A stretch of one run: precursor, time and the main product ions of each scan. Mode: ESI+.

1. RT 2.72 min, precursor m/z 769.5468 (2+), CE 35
133.0856 40.4
173.4600 100.0
177.1120 32.0
221.1379 19.6
245.9533 8.0
309.1893 8.0
341.3414 9.4
353.2176 11.5
410.3377 8.2
418.8824 8.7
455.6238 9.0
489.6046 8.6
585.2224 9.2
642.0091 8.6
840.7595 9.2
842.0323 9.7
853.4517 8.9
1300.9260 9.9

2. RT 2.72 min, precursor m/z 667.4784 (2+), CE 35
133.0856 84.5
147.3371 13.4
147.3472 17.2
147.3574 42.5
147.3665 24.7
173.4601 100.0
177.1118 53.2
194.9021 13.2
221.1384 20.7
243.1506 15.1
452.4500 13.5
566.9442 14.4
584.1119 13.9
622.0807 14.5
649.3412 14.0
940.7405 15.9
1097.7961 17.7
1141.7981 17.3

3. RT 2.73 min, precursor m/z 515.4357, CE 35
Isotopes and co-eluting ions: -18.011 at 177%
89.0594 3.3
105.0695 4.1
133.0854 1.6
158.0181 1.3
177.8444 1.7
212.1593 1.2
287.9841 1.2
345.9455 1.7
411.3738 2.4
515.4350 100.0

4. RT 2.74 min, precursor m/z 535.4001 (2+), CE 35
133.0856 100.0
155.0985 7.3
173.4551 28.7
173.4649 33.3
177.1119 60.6
199.1250 11.8
221.1381 25.5
243.1514 8.7
265.1638 9.6
313.3095 10.4
353.2171 10.6
406.2480 15.8
547.3297 14.1
591.3584 7.7
635.3851 8.5
652.4102 10.5
696.4378 12.1
920.6907 7.4

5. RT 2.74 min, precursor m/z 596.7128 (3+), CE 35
154.9652 9.4
155.0992 11.7
168.5213 8.8
170.2580 9.5
173.4593 100.0
177.1120 17.9
189.1582 12.4
199.1246 18.3
206.9279 10.0
221.1384 22.8
226.5944 10.3
255.8975 11.3
301.3393 11.5
398.5563 10.3
579.4823 63.8
981.7697 10.9
1105.0631 10.8
1114.5132 11.6

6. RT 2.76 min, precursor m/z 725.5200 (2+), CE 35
133.0856 52.8
152.0782 6.4
173.4597 100.0
177.1117 21.2
199.1250 16.7
211.9702 6.3
221.1389 14.8
282.4470 7.3
320.7027 8.1
341.3438 7.9
509.8675 10.5
662.1131 8.1
716.9465 7.7
829.5162 9.3
873.5424 8.1
931.0781 7.7
1118.2405 9.3
1213.8777 9.4

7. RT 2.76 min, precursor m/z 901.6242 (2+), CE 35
173.4574 100.0
173.4665 21.7
175.0960 24.8
177.1120 71.0
221.1379 39.1
235.8859 14.2
243.2130 16.9
248.1416 14.1
273.6774 17.5
283.1733 14.1
318.7010 14.8
341.3400 16.0
353.2160 15.0
385.3670 17.7
458.2896 15.5
840.5601 15.3
903.1257 30.6
1528.7863 16.2

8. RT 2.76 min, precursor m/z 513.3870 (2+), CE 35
102.0672 8.0
117.0906 9.8
133.0856 100.0
173.4603 29.1
177.1117 52.6
199.1247 14.7
221.1378 22.9
243.1513 11.7
265.1641 9.0
283.1751 9.6
313.3097 10.1
384.2358 19.5
384.7367 8.4
408.7880 9.9
426.7974 18.6
496.3925 8.6
547.3331 9.3
591.3592 9.0

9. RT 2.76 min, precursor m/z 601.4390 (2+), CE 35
117.0906 10.3
117.8890 8.6
118.4693 8.6
120.6013 9.3
133.0856 80.5
142.6783 9.1
173.4575 100.0
173.4667 16.8
177.1119 35.1
221.1374 22.1
222.3011 10.9
264.2654 12.5
264.5368 12.5
274.5745 11.3
329.8084 12.4
340.2188 10.9
443.8540 11.3
791.8554 11.9

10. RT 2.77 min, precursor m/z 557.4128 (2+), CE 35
117.0908 12.4
133.0856 100.0
134.0889 11.6
173.4604 68.2
177.1118 46.1
178.1152 13.3
199.1257 10.6
199.6271 10.8
221.1384 22.6
221.6402 11.6
243.1517 10.5
283.1743 10.4
313.3080 12.8
429.2642 8.3
591.3578 8.3
697.4437 8.6
785.4937 9.6
904.6688 9.7

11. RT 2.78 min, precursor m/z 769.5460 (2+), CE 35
131.0701 8.9
133.0857 100.0
147.3424 8.1
147.3525 17.5
147.3632 17.0
173.4619 41.8
175.0963 10.0
177.1119 53.8
221.1380 33.9
229.6515 8.9
265.1644 14.6
341.3417 15.5
385.3677 18.1
761.5282 10.3
769.5415 9.3
872.5397 9.1
960.5943 10.9
1301.9250 10.2

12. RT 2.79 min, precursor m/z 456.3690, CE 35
123.1090 55.5
261.7621 58.8
346.1534 66.8
411.1699 100.0

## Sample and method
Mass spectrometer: Obitrap ID-X Tribrid
Sample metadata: run type: pooled QC; method: reversed-phase C18, positive ESI, lipidomics; material: Bone
Project: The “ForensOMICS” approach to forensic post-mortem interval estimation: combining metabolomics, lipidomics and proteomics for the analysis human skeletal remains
